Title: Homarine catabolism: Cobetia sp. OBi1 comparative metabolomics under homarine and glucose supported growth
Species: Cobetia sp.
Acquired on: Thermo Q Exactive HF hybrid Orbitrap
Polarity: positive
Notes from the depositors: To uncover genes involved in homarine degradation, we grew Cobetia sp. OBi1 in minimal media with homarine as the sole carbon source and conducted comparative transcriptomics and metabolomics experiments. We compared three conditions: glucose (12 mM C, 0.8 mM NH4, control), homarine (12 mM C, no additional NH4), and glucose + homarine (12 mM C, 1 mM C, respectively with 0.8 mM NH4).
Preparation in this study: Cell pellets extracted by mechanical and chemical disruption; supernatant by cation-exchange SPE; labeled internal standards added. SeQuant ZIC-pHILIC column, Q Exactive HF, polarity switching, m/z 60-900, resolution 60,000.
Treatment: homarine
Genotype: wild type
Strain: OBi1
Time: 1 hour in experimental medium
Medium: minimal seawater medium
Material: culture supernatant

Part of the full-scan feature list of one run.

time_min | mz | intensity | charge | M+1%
4.64 | 177.114 | 2.2e4 | - | -
4.64 | 204.124 | 1.8e4 | - | -
4.66 | 437.044 | 4.4e4 | - | -
4.66 | 140.144 | 3.6e4 | - | -
4.66 | 196.091 | 3.5e4 | - | -
4.66 | 139.087 | 3.4e4 | - | -
4.66 | 215.088 | 3.0e4 | - | -
4.66 | 97.051 | 3.0e4 | - | -
4.66 | 179.118 | 2.2e4 | - | -
4.66 | 305.990 | 2.0e4 | - | -
4.67 | 104.108 | 6.4e4 | - | -
4.67 | 180.109 | 6.1e4 | - | -
4.67 | 319.055 | 3.7e4 | - | -
4.67 | 284.295 | 3.6e4 | - | -
4.67 | 151.097 | 3.4e4 | - | -
4.67 | 227.071 | 2.9e4 | - | -
4.67 | 126.078 | 2.9e4 | - | -
4.67 | 460.270 | 2.9e4 | - | -
4.67 | 384.022 | 2.7e4 | - | -
4.67 | 213.160 | 2.6e4 | - | -
4.67 | 286.168 | 2.3e4 | - | -
4.67 | 403.082 | 2.2e4 | - | -
4.67 | 295.128 | 2.2e4 | - | -
4.69 | 323.057 | 5.3e4 | - | -
4.69 | 279.125 | 5.3e4 | - | -
4.69 | 449.338 | 4.5e4 | - | -
4.69 | 101.108 | 4.4e4 | - | -
4.69 | 164.007 | 3.4e4 | - | -
4.69 | 258.280 | 2.7e4 | - | -
4.69 | 155.154 | 2.7e4 | - | -
4.69 | 148.039 | 2.5e4 | - | -
4.70 | 89.072 | 8.3e4 | - | -
4.70 | 167.155 | 4.7e4 | - | -
4.70 | 192.945 | 3.4e4 | - | -
4.70 | 164.137 | 3.0e4 | - | -
4.70 | 155.118 | 2.1e4 | - | -
4.70 | 148.994 | 2.1e4 | - | -
4.70 | 72.045 | 1.9e4 | - | -
4.72 | 358.130 | 3.5e4 | - | -
4.72 | 236.074 | 2.5e4 | - | -
